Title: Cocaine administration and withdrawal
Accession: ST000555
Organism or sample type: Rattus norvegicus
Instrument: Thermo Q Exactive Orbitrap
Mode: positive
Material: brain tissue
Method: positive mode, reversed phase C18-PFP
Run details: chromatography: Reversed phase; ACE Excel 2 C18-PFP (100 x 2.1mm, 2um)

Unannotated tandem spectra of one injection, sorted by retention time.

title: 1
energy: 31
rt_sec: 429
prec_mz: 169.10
mz: [107.13,109.25,122.16,123.15,124.14,140.01,141.11,150.25,151.10,152.05]
intensity: [8,8,3,16,2,5,51,13,100,8]

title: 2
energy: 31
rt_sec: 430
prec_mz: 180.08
mz: [105.17,112.20,120.21,132.18,133.10,134.14,135.16,137.22,138.16,145.05,147.03,150.18,151.00,152.17,161.09,162.02,163.06,165.17]
intensity: [5,3,2,8,62,60,17,4,3,8,5,3,37,31,17,61,100,3]

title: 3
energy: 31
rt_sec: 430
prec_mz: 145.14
mz: [85.13,86.13,98.35,99.10,101.97,103.13,127.03]
intensity: [64,4,2,22,3,4,100]

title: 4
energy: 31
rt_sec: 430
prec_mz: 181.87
mz: [133.10,134.14,135.11,136.04,153.14,154.08,162.03,163.10,163.95,165.13]
intensity: [47,100,42,5,3,8,3,10,33,3]

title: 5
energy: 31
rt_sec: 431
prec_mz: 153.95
mz: [93.17,95.08,97.09,107.08,108.22,109.16,110.15,111.22,121.13,125.09,126.08,135.24,136.01,137.10]
intensity: [7,13,4,11,3,15,2,3,7,9,5,60,100,5]

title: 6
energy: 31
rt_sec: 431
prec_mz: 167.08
mz: [94.12,95.15,96.06,97.15,105.09,106.56,107.17,109.16,111.12,116.20,118.96,120.19,121.10,122.18,123.18,124.18,125.09,126.15,129.98,131.08,136.17,137.17,138.15,139.11,140.18,148.02,149.04,150.17]
intensity: [2,4,2,3,11,2,13,9,5,4,3,66,100,7,21,11,10,4,6,5,6,3,29,38,6,28,100,14]

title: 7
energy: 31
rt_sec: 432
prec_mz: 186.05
mz: [77.07,95.02,100.05,104.03,110.13,111.11,115.12,120.03,123.15,125.03,126.16,138.02,139.11,140.11,141.10,142.37,143.03,146.10,149.12,150.37,151.22,153.12,157.10,158.18,167.12,168.24,169.08,170.02]
intensity: [4,8,2,11,43,7,2,13,11,4,4,3,11,6,2,2,15,2,4,3,6,3,13,5,55,35,38,100]

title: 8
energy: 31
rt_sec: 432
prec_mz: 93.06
mz: [57.12,75.08]
intensity: [8,100]

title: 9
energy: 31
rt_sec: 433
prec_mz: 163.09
mz: [89.15,101.16,105.19,107.06,116.25,117.05,118.00,118.97,121.14,127.06,131.09,132.06,134.05,135.09,135.99,144.01,145.06,145.96,147.12]
intensity: [28,6,2,100,3,17,3,6,3,4,4,7,5,6,3,12,24,31,4]

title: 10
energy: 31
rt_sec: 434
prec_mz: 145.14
mz: [85.14,86.19,98.25,99.12,102.05,103.16,127.04]
intensity: [62,4,2,22,3,4,100]

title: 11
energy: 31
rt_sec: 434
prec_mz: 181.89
mz: [133.17,134.15,135.10,136.11,153.20,154.21,161.92,163.19,163.98,165.02]
intensity: [49,100,41,5,3,8,4,14,29,2]

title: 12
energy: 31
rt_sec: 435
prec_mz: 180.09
mz: [105.19,121.21,123.22,132.29,133.14,134.18,135.22,136.18,137.09,138.23,144.18,145.09,147.06,148.96,150.38,150.99,152.14,161.18,162.03,163.08,165.17]
intensity: [4,2,3,11,62,67,14,3,5,4,2,5,2,2,5,32,27,16,65,100,3]

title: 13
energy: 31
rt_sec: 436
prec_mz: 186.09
mz: [74.14,77.16,95.04,104.10,110.11,111.12,115.10,120.08,123.14,125.15,126.14,138.18,139.15,140.25,141.13,142.52,143.12,144.16,145.89,149.15,150.88,153.12,157.06,158.12,167.07,168.28,169.13,170.03]
intensity: [2,7,10,14,45,4,3,13,14,3,3,3,13,7,3,5,17,2,3,4,12,4,15,4,54,36,56,100]

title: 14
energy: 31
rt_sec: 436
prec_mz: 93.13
mz: [57.21,75.10]
intensity: [10,100]

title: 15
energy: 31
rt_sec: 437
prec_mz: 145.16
mz: [85.14,86.11,99.12,102.08,103.20,127.04]
intensity: [74,5,22,3,4,100]

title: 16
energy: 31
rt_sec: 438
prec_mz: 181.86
mz: [133.13,134.13,135.12,136.21,153.08,154.13,162.03,163.22,163.98]
intensity: [47,100,41,6,3,10,4,14,31]

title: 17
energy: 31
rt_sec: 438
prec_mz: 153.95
mz: [71.08,93.17,95.04,97.18,107.17,108.11,109.16,110.13,111.15,121.14,125.09,126.16,135.10,135.94,137.06]
intensity: [2,5,12,3,8,3,15,2,2,5,8,4,44,100,4]

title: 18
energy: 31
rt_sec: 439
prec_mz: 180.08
mz: [105.13,112.13,119.15,120.19,121.25,123.19,132.16,133.10,134.10,135.18,137.15,144.17,145.11,146.98,150.00,151.05,152.14,153.09,161.20,162.09,163.14,165.11]
intensity: [4,3,2,3,3,3,10,71,75,16,3,2,6,3,2,30,23,2,19,67,100,3]

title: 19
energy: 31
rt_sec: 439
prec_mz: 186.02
mz: [77.14,95.17,97.15,100.10,104.13,110.11,111.11,120.11,123.11,125.17,126.03,138.09,139.15,140.12,141.08,142.99,144.12,145.98,149.16,150.12,151.15,153.17,157.15,158.21,167.09,168.12,168.98,169.98]
intensity: [6,7,3,2,11,37,4,14,9,3,4,3,12,6,3,14,3,3,5,3,8,3,9,4,50,22,40,100]

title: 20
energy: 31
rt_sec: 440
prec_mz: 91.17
mz: [73.07]
intensity: [100]

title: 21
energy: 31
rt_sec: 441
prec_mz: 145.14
mz: [85.13,86.19,98.33,99.08,101.96,103.17,127.01]
intensity: [84,5,3,19,3,4,100]

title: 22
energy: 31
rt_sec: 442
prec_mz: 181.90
mz: [133.11,134.15,135.12,136.16,153.09,154.07,162.00,163.25,163.95,165.02]
intensity: [42,100,38,5,2,8,3,15,30,3]

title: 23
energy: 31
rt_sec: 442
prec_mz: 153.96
mz: [71.03,93.12,95.10,97.14,107.10,108.11,109.16,110.11,111.20,121.09,125.13,126.17,135.23,136.01,137.19]
intensity: [3,6,13,3,12,4,19,2,3,7,8,4,69,100,4]

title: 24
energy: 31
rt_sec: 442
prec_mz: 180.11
mz: [105.13,107.24,121.25,123.11,132.19,133.10,134.13,135.19,137.14,138.10,144.46,145.14,147.00,148.14,150.20,150.96,152.07,153.07,161.22,162.03,163.12]
intensity: [4,2,2,3,6,76,92,24,3,4,2,6,2,3,2,24,22,3,17,58,100]

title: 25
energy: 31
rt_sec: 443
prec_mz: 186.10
mz: [77.16,95.15,97.01,100.11,104.09,110.12,111.11,120.01,123.10,125.05,126.17,138.26,139.11,140.13,142.98,144.05,146.03,149.08,151.05,153.06,157.14,158.16,167.10,168.08,169.02,170.02]
intensity: [5,9,2,2,11,40,6,10,11,4,3,4,11,6,19,2,2,4,7,2,9,4,50,24,53,100]

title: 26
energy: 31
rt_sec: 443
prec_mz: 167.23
mz: [85.17,95.27,97.17,105.05,107.14,109.20,111.20,120.11,121.13,122.17,123.10,124.11,125.10,126.15,130.09,131.21,132.08,135.12,136.14,137.34,138.16,139.09,140.20,148.18,149.06,150.09,151.08]
intensity: [2,3,3,8,14,4,2,32,100,7,18,11,14,5,3,5,2,4,5,3,19,35,6,13,84,20,2]

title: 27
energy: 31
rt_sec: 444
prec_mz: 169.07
mz: [107.19,109.22,122.34,123.10,125.10,126.12,140.12,141.12,150.25,151.16,152.14]
intensity: [8,7,3,15,2,2,6,41,16,100,5]

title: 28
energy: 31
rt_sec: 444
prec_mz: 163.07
mz: [89.08,101.10,105.11,107.08,116.35,117.09,118.00,119.03,121.19,127.14,131.04,132.03,133.96,135.07,136.09,144.01,145.01,145.96,147.19]
intensity: [28,7,3,100,4,18,3,5,3,3,5,16,12,5,2,9,21,23,4]

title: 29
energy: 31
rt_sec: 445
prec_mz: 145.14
mz: [85.12,86.16,99.11,102.02,103.19,127.05]
intensity: [86,5,20,2,4,100]

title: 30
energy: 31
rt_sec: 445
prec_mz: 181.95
mz: [133.12,134.14,135.12,136.11,148.94,153.14,154.18,160.92,162.02,163.20,163.99,165.12]
intensity: [47,100,40,6,2,3,9,2,3,12,25,4]

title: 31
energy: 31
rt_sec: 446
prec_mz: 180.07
mz: [105.08,119.21,120.17,121.14,123.11,132.22,133.08,134.14,135.17,137.21,138.24,144.33,145.11,147.01,148.03,150.91,152.07,153.19,161.08,162.01,163.03]
intensity: [5,2,2,3,3,9,61,64,17,4,4,2,4,5,3,30,30,3,14,48,100]

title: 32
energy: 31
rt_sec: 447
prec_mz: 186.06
mz: [77.11,95.06,100.10,104.07,110.09,111.16,113.77,120.11,123.22,125.21,126.12,138.15,139.15,140.08,141.02,142.91,144.14,149.21,150.25,151.09,153.05,156.51,157.16,158.26,167.08,168.08,169.08,170.01]
intensity: [8,10,3,11,57,6,2,14,13,3,6,4,17,8,4,20,4,4,3,9,5,2,15,5,70,34,63,100]

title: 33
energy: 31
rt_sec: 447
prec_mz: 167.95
mz: [81.11,93.20,95.16,104.98,107.05,108.06,109.14,111.21,121.11,122.12,123.09,124.15,125.12,126.21,131.11,132.25,134.99,136.06,137.11,139.05,140.19,149.07,150.00,151.14,153.27]
intensity: [3,2,2,6,9,3,5,3,39,19,14,6,12,8,2,3,3,3,2,28,27,51,100,23,2]

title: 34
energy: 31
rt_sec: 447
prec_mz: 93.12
mz: [57.10,75.08]
intensity: [12,100]

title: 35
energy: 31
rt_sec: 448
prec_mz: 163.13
mz: [89.20,101.10,103.17,105.16,107.12,116.37,117.08,118.08,118.98,121.15,127.05,130.00,131.16,131.99,133.33,134.01,135.07,136.11,144.13,145.07,145.99,147.07,149.04]
intensity: [29,7,2,7,100,3,24,8,6,4,4,2,9,35,3,22,8,4,10,26,27,4,2]

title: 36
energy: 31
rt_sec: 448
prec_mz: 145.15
mz: [85.13,86.16,98.30,99.18,103.14,127.06]
intensity: [97,6,2,17,5,100]

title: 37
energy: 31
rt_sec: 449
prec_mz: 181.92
mz: [133.15,134.14,135.11,136.10,149.03,153.04,154.12,162.02,163.07,163.98,165.10]
intensity: [45,100,39,5,2,3,6,3,9,21,3]

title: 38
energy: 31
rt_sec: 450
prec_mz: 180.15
mz: [105.13,121.13,123.20,132.07,133.15,134.12,135.15,137.04,138.11,144.05,145.08,147.08,150.89,152.06,153.17,161.17,162.10,163.14,165.22]
intensity: [3,3,2,5,72,87,24,3,3,2,4,2,20,22,2,14,48,100,2]
